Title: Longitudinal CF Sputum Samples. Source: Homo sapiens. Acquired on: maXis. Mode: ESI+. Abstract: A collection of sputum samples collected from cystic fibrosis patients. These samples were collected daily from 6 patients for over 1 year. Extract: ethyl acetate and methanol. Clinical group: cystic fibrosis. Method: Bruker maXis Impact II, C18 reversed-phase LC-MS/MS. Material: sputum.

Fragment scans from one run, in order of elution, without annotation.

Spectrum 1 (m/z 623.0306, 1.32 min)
mass | Rel. Int. %
:-: | :-:
415.9777 | 38
457.9828 | 40
475.9930 | 39
477.9908 | 47
540.0109 | 100
558.0201 | 55
623.0311 | 94

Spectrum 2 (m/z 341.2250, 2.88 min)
mass | Rel. Int. %
:-: | :-:
84.0763 | 13
110.0674 | 100
111.0719 | 4
120.0776 | 6
136.0741 | 6
185.1279 | 16
236.1762 | 6
274.2132 | 8
276.1643 | 6
280.1652 | 9
297.1937 | 4
315.2052 | 4

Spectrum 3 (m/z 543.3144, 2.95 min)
mass | Rel. Int. %
:-: | :-:
74.0546 | 7
84.0751 | 26
86.0896 | 6
129.0999 | 40
130.0845 | 27
145.0950 | 15
147.1095 | 42
173.0903 | 13
197.1277 | 27
213.1206 | 8
225.1235 | 9
230.1499 | 11
248.1597 | 48
249.1628 | 5
296.1609 | 16
301.1851 | 9
319.1968 | 25
351.2065 | 7
379.1971 | 5
397.2065 | 7
525.2971 | 6
543.3136 | 100

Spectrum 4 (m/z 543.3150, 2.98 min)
mass | Rel. Int. %
:-: | :-:
74.0541 | 8
84.0766 | 18
86.0912 | 20
129.0979 | 58
130.0836 | 38
145.0952 | 20
147.1096 | 89
155.0781 | 9
169.0905 | 7
173.0897 | 15
197.1273 | 41
212.1365 | 8
225.1198 | 11
230.1506 | 22
248.1603 | 59
268.1603 | 18
296.1600 | 20
301.1870 | 12
319.1956 | 15
397.2102 | 11
398.2135 | 8
543.3126 | 100

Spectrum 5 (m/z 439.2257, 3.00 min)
mass | Rel. Int. %
:-: | :-:
70.0605 | 37
71.0638 | 8
72.0751 | 32
102.0522 | 11
110.0671 | 100
120.0780 | 10
143.1183 | 16
159.1098 | 13
162.1010 | 8
171.1149 | 8
199.1060 | 18
215.1366 | 31
221.1028 | 15
227.1022 | 37
235.1175 | 9
239.1083 | 14
249.0957 | 8
267.1126 | 14
354.1758 | 9
356.1488 | 15
378.1404 | 13
396.1490 | 21

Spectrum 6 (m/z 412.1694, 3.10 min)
mass | Rel. Int. %
:-: | :-:
84.0377 | 6
84.0747 | 24
86.0925 | 8
102.0501 | 12
104.0476 | 20
129.0987 | 24
130.0643 | 26
130.0828 | 16
132.0776 | 38
133.0804 | 6
142.0621 | 9
147.1090 | 9
159.0890 | 100
160.0913 | 11
170.0580 | 87
171.0650 | 18
185.0543 | 13
203.0650 | 12
231.0620 | 14
258.1407 | 12
276.1552 | 8
382.1014 | 7

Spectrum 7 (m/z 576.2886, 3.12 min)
mass | Rel. Int. %
:-: | :-:
70.0597 | 7
84.0754 | 8
86.0909 | 13
110.0667 | 100
111.0640 | 8
129.1007 | 21
130.0839 | 11
147.0728 | 8
147.1109 | 8
213.0873 | 8
216.1325 | 10
234.1453 | 18
303.1677 | 5
320.1700 | 27
321.1757 | 18
322.1742 | 6
348.1674 | 33
349.1670 | 7
371.1576 | 21
456.2497 | 7
484.2336 | 5
576.2912 | 7

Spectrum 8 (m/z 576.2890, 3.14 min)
mass | Rel. Int. %
:-: | :-:
70.0602 | 6
86.0923 | 11
110.0676 | 100
111.0679 | 7
129.0984 | 22
130.0866 | 6
136.0725 | 6
147.1112 | 14
183.1166 | 6
217.0750 | 7
256.0927 | 5
320.1707 | 18
321.1774 | 14
332.1449 | 6
348.1677 | 22
371.1547 | 7
402.7159 | 5
576.2872 | 14

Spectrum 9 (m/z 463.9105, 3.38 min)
mass | Rel. Int. %
:-: | :-:
70.0598 | 36
84.0758 | 17
86.0919 | 20
87.0492 | 15
102.0501 | 17
110.0672 | 100
112.0813 | 27
115.0833 | 15
129.0983 | 13
136.0726 | 39
165.0509 | 16
182.0797 | 16
199.1052 | 10
201.1230 | 36
215.1384 | 43
221.1001 | 25
227.0999 | 17
253.1679 | 21
268.1780 | 11
356.1457 | 15
357.2238 | 10
454.2441 | 24

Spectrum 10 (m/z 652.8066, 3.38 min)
mass | Rel. Int. %
:-: | :-:
84.0745 | 21
86.0913 | 8
88.0363 | 9
102.0508 | 8
129.0995 | 100
130.0822 | 26
147.1098 | 12
203.0829 | 8
213.0862 | 16
215.1386 | 9
226.1153 | 21
227.0653 | 8
244.1266 | 21
258.1443 | 24
276.1519 | 15
318.1166 | 8
344.1278 | 19
345.1372 | 9
389.2391 | 15
415.1627 | 22
544.2111 | 22
652.8002 | 11

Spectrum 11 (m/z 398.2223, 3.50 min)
mass | Rel. Int. %
:-: | :-:
86.0917 | 60
87.0929 | 4
110.0672 | 100
167.0903 | 11
178.1329 | 14
195.0870 | 13
199.1789 | 10
223.1520 | 12
224.1157 | 14
234.0944 | 9
251.1486 | 7
252.1097 | 32
253.1106 | 5
337.1973 | 24
365.1937 | 12

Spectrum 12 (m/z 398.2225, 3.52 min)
mass | Rel. Int. %
:-: | :-:
86.0905 | 74
110.0674 | 100
111.0714 | 6
112.0841 | 6
129.0984 | 12
167.0915 | 10
178.0607 | 5
178.1325 | 15
179.1315 | 4
195.0875 | 7
199.1821 | 9
223.1558 | 7
224.1127 | 24
234.0934 | 13
251.1473 | 5
252.1077 | 48
337.1999 | 16
348.1671 | 4
365.1942 | 17
366.1831 | 5

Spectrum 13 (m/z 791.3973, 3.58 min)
mass | Rel. Int. %
:-: | :-:
86.0908 | 8
145.0941 | 8
150.0548 | 6
157.0969 | 8
173.0899 | 35
185.0897 | 17
185.1211 | 6
233.0944 | 11
251.1053 | 17
268.1285 | 25
268.1690 | 6
286.1400 | 15
286.1769 | 49
287.1806 | 6
338.1376 | 9
357.2094 | 13
435.1905 | 100
436.1934 | 23
437.1924 | 13
506.2286 | 13
507.2354 | 8
791.3909 | 6

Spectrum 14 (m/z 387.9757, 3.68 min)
mass | Rel. Int. %
:-: | :-:
70.0596 | 57
72.0751 | 33
84.0397 | 11
84.0755 | 23
86.0923 | 49
91.0480 | 7
101.0671 | 5
103.0490 | 7
110.0671 | 42
112.0834 | 7
113.0639 | 5
115.0827 | 6
120.0774 | 100
121.0804 | 6
123.0773 | 5
129.0993 | 23
136.0729 | 26
157.1005 | 6
173.1271 | 29
185.0926 | 5
212.1406 | 8
237.1330 | 5

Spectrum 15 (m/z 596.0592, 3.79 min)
mass | Rel. Int. %
:-: | :-:
70.0607 | 19
84.0396 | 11
84.0761 | 48
86.0920 | 20
101.0667 | 11
129.0988 | 100
130.0818 | 11
136.0726 | 42
147.1107 | 16
155.0784 | 11
171.0749 | 22
186.1231 | 16
189.0860 | 14
199.1064 | 13
201.0890 | 11
201.1232 | 13
217.0817 | 14
218.1503 | 25
227.1022 | 12
240.1325 | 12
244.1309 | 10
251.0999 | 13

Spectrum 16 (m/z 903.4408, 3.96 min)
mass | Rel. Int. %
:-: | :-:
104.0506 | 19
129.0973 | 8
130.0615 | 7
147.1117 | 10
159.0896 | 100
160.0903 | 14
234.1446 | 25
240.0967 | 28
272.1747 | 6
290.1292 | 15
295.1371 | 10
318.1299 | 12
343.1427 | 10
347.2293 | 16
371.1416 | 57
373.1407 | 8
529.2242 | 29
530.2346 | 10
533.3110 | 12
557.2171 | 47
558.2224 | 18
903.4385 | 60

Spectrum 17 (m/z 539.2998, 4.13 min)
mass | Rel. Int. %
:-: | :-:
70.0589 | 18
84.0389 | 9
86.0926 | 29
102.0480 | 11
110.0677 | 100
112.0839 | 10
115.0818 | 9
120.0789 | 16
129.0967 | 17
132.0965 | 15
169.1329 | 16
197.1272 | 7
216.0977 | 11
235.1207 | 8
244.0887 | 8
244.1280 | 8
267.1086 | 15
465.2179 | 9
479.2305 | 7
493.2083 | 9
496.2553 | 10
513.2814 | 12

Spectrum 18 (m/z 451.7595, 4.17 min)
mass | Rel. Int. %
:-: | :-:
70.0598 | 17
72.0768 | 6
86.0912 | 32
112.0835 | 9
113.0675 | 12
120.0768 | 16
128.1021 | 11
173.1270 | 100
174.1291 | 14
185.0993 | 31
194.1295 | 7
195.1179 | 7
236.1514 | 7
237.1338 | 30
254.1613 | 52
255.1626 | 6
302.1681 | 12
356.2101 | 7
373.2348 | 11
384.2026 | 9
401.2318 | 19
402.2354 | 7

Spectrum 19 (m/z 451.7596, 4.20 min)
mass | Rel. Int. %
:-: | :-:
70.0597 | 13
86.0914 | 44
112.0834 | 7
120.0772 | 9
128.1036 | 15
173.1267 | 100
174.1303 | 7
185.0993 | 21
194.1303 | 7
195.1112 | 14
212.1374 | 6
237.1350 | 24
254.1611 | 44
255.1629 | 7
259.1549 | 12
302.1698 | 11
332.1692 | 6
373.2344 | 17
374.2395 | 6
384.2032 | 14
401.2276 | 14
449.2400 | 6

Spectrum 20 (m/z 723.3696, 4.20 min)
mass | Rel. Int. %
:-: | :-:
72.0762 | 37
86.0916 | 58
129.0983 | 19
136.0729 | 27
155.0775 | 17
157.0959 | 17
185.0916 | 18
185.1633 | 100
186.1659 | 14
205.0976 | 23
213.1580 | 43
214.1633 | 14
233.0968 | 14
243.1304 | 20
281.1256 | 15
285.1199 | 22
368.1562 | 18
386.1663 | 41
404.1844 | 15
517.2126 | 23
563.7896 | 14
629.3331 | 20

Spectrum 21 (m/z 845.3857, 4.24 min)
mass | Rel. Int. %
:-: | :-:
102.0522 | 22
120.0777 | 27
129.0985 | 19
136.0737 | 35
166.0850 | 48
217.0787 | 61
226.1535 | 28
237.1233 | 28
245.0766 | 100
249.1221 | 20
265.1205 | 22
267.1337 | 69
268.1324 | 23
328.1136 | 97
346.1234 | 96
347.1291 | 26
355.1998 | 18
491.1769 | 35
509.1899 | 16
608.2570 | 17
616.3094 | 23
816.3868 | 24

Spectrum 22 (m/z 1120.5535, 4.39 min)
mass | Rel. Int. %
:-: | :-:
223.1068 | 7
251.1008 | 11
270.1063 | 8
285.1572 | 12
287.1329 | 8
380.1471 | 49
381.1540 | 8
398.1653 | 38
399.1720 | 7
469.2422 | 8
479.2258 | 7
493.2310 | 13
497.2342 | 32
611.3055 | 7
628.3296 | 100
629.3328 | 22
630.3471 | 11
741.4147 | 13
890.3953 | 13
891.3864 | 7
989.4604 | 18
1120.5527 | 20

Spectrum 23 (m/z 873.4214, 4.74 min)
mass | Rel. Int. %
:-: | :-:
86.0925 | 27
158.0442 | 19
203.0674 | 9
231.0589 | 17
231.1682 | 6
273.0698 | 24
274.0685 | 5
342.0905 | 5
360.1028 | 7
388.0988 | 100
389.1024 | 13
455.1808 | 6
473.1908 | 42
474.1973 | 7
501.1871 | 83
502.1862 | 9
503.1978 | 6
554.2076 | 7
572.2208 | 66
573.2239 | 20
643.2534 | 17
644.2651 | 10

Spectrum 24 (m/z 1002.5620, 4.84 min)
mass | Rel. Int. %
:-: | :-:
159.0895 | 89
160.0930 | 16
187.0847 | 10
203.1431 | 11
272.1774 | 17
287.1737 | 11
297.1537 | 25
300.1657 | 10
315.1681 | 14
373.1873 | 100
374.1896 | 23
400.2561 | 11
410.2393 | 16
428.2536 | 17
483.2519 | 13
486.2669 | 21
517.2953 | 13
600.3078 | 10
669.3351 | 27
687.3479 | 16
782.4208 | 18
783.4296 | 10

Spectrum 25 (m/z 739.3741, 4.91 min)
mass | Rel. Int. %
:-: | :-:
70.0588 | 20
72.0749 | 7
84.0388 | 11
86.0921 | 6
98.0559 | 9
115.0799 | 7
118.0845 | 6
136.0727 | 100
137.0740 | 6
173.1252 | 11
181.0602 | 7
201.1231 | 6
217.0814 | 46
226.1185 | 19
245.0753 | 17
263.1341 | 6
281.1488 | 38
282.1564 | 6
313.1528 | 18
323.1708 | 9
410.2110 | 10
654.3362 | 8

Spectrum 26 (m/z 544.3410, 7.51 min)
mass | Rel. Int. %
:-: | :-:
86.0913 | 9
104.1024 | 35
124.9961 | 7
146.9775 | 4
184.0714 | 100
185.0762 | 6
483.2502 | 12
544.3447 | 8

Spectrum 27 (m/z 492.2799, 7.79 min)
mass | Rel. Int. %
:-: | :-:
86.0895 | 8
104.1019 | 31
137.0541 | 5
181.0817 | 7
184.0710 | 100
221.1178 | 5
478.3326 | 6

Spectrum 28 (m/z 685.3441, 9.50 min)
mass | Rel. Int. %
:-: | :-:
97.0603 | 19
113.0543 | 14
121.0584 | 19
123.0385 | 100
137.0535 | 40
165.0522 | 14
181.0813 | 24
183.0609 | 23
193.0822 | 28
195.0972 | 14
197.0767 | 29
209.0787 | 40
221.1120 | 21
223.0923 | 19
237.1094 | 28
251.1247 | 14
253.1415 | 17
255.1203 | 31
267.1239 | 18
277.1407 | 14
329.1569 | 24
369.1870 | 14

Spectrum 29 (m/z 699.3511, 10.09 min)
mass | Rel. Int. %
:-: | :-:
121.0577 | 4
123.0376 | 18
137.0536 | 11
139.0703 | 4
179.0680 | 5
181.0837 | 4
183.0607 | 7
184.0715 | 100
209.0762 | 11
223.0939 | 6
237.1058 | 7
239.1295 | 5
255.1163 | 9
267.1198 | 7
279.1186 | 4
281.1383 | 4
295.1476 | 6
353.1569 | 8
369.1934 | 5
381.1866 | 5
397.1816 | 4
399.2029 | 8

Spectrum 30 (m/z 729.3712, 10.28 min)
mass | Rel. Int. %
:-: | :-:
123.0364 | 15
125.0159 | 5
137.0549 | 11
181.0813 | 13
184.0715 | 100
193.0813 | 6
209.0750 | 5
211.0912 | 7
221.1188 | 6
237.1119 | 11
256.1258 | 6
279.1226 | 5
295.1458 | 6
309.1649 | 6
311.1469 | 9
325.1653 | 6
335.1799 | 5
339.2904 | 15
353.1459 | 5
385.1853 | 7
399.1991 | 6
542.4937 | 8

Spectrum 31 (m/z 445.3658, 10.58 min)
mass | Rel. Int. %
:-: | :-:
99.0401 | 8
123.0406 | 9
149.1248 | 5
183.0632 | 7
193.0832 | 6
197.0760 | 11
223.0961 | 5
237.1454 | 5
401.2672 | 5
443.2167 | 5
443.3529 | 5
445.3654 | 100

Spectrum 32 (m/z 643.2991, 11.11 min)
mass | Rel. Int. %
:-: | :-:
121.0589 | 3
123.0387 | 15
137.0556 | 7
165.0495 | 3
181.0816 | 5
193.0830 | 5
197.0756 | 4
207.0938 | 3
209.0773 | 3
211.0922 | 3
221.1111 | 3
237.1138 | 3
239.1298 | 3
251.1268 | 2
255.1214 | 4
279.1177 | 3
325.1591 | 4
329.1574 | 6
337.1296 | 3
341.1570 | 6
385.1801 | 2
643.2939 | 100

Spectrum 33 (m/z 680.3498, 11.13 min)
mass | Rel. Int. %
:-: | :-:
137.0549 | 5
223.0528 | 9
271.2049 | 6
279.1140 | 11
335.1759 | 5
453.1228 | 8
509.1842 | 25
510.1903 | 7
565.2480 | 8
621.3212 | 5
643.2930 | 100
644.2984 | 18

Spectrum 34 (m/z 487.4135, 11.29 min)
mass | Rel. Int. %
:-: | :-:
95.0778 | 3
123.0396 | 10
123.0776 | 3
137.0531 | 4
181.0789 | 6
197.0777 | 4
207.0959 | 3
209.0777 | 3
237.1138 | 4
251.1545 | 4
277.1031 | 3
283.1152 | 5
485.2272 | 3
485.4026 | 9
487.4143 | 100

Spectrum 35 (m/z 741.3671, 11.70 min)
mass | Rel. Int. %
:-: | :-:
123.0374 | 34
137.0545 | 23
179.0724 | 9
184.0721 | 100
193.0834 | 10
195.1000 | 15
197.0750 | 14
207.1014 | 9
221.1098 | 9
237.1082 | 12
251.1279 | 12
253.1024 | 11
255.1169 | 16
267.1204 | 9
279.1215 | 9
295.1157 | 10
325.1657 | 9
329.1611 | 11
441.2162 | 10
443.2252 | 9
601.5217 | 9
605.5617 | 17

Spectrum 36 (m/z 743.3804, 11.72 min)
mass | Rel. Int. %
:-: | :-:
123.0378 | 35
137.0549 | 17
179.1036 | 8
181.0817 | 10
184.0706 | 100
193.0820 | 9
195.0973 | 8
207.0979 | 8
209.0758 | 10
223.0903 | 7
237.1087 | 11
255.1164 | 8
267.1186 | 12
339.1372 | 7
343.1761 | 8
381.1864 | 9
385.1845 | 7
601.5151 | 12
603.5361 | 8
605.5526 | 10
606.5552 | 9
741.6070 | 10

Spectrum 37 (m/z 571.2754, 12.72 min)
mass | Rel. Int. %
:-: | :-:
121.0613 | 19
123.0386 | 100
137.0542 | 46
179.1031 | 13
181.0806 | 41
183.0628 | 20
193.0829 | 40
195.0996 | 31
197.0740 | 19
209.0760 | 14
223.0923 | 23
237.1081 | 21
239.0901 | 14
253.1033 | 18
255.1195 | 34
267.1197 | 17
279.1583 | 17
293.1372 | 14
311.1497 | 16
313.1624 | 22
325.1620 | 15
569.4910 | 28

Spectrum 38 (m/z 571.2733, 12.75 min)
mass | Rel. Int. %
:-: | :-:
121.0575 | 20
123.0374 | 100
181.0820 | 20
193.0815 | 19
195.0961 | 30
196.0673 | 16
197.0752 | 31
207.0994 | 24
209.0749 | 19
221.1146 | 20
223.0932 | 28
237.1087 | 26
251.1238 | 17
253.1063 | 24
255.1201 | 28
267.1206 | 25
269.1333 | 16
311.1507 | 21
313.1608 | 17
325.1609 | 25
329.1541 | 31
569.4944 | 29

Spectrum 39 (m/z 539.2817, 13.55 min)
mass | Rel. Int. %
:-: | :-:
123.0387 | 10
137.0554 | 5
181.0808 | 5
193.0818 | 4
209.0777 | 4
221.1120 | 4
237.1044 | 5
281.2938 | 9
282.2798 | 100
283.2816 | 17
299.3069 | 12
300.3087 | 5

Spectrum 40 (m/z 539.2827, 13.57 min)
mass | Rel. Int. %
:-: | :-:
123.0396 | 10
137.0549 | 5
181.0816 | 9
237.1096 | 5
279.1212 | 6
281.2967 | 15
282.2796 | 100
283.2834 | 18
293.1374 | 4
295.1511 | 5
299.3054 | 15

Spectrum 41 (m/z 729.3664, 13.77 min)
mass | Rel. Int. %
:-: | :-:
121.0590 | 6
123.0379 | 16
137.0560 | 7
181.0784 | 5
183.0644 | 5
184.0692 | 4
193.0847 | 5
197.0748 | 9
207.0941 | 6
223.0929 | 6
237.1091 | 8
255.1201 | 10
267.1199 | 7
271.1150 | 4
313.1622 | 6
367.1721 | 5
385.1795 | 8
415.1934 | 5
427.2305 | 5
685.4365 | 100
686.4388 | 50
687.4456 | 16
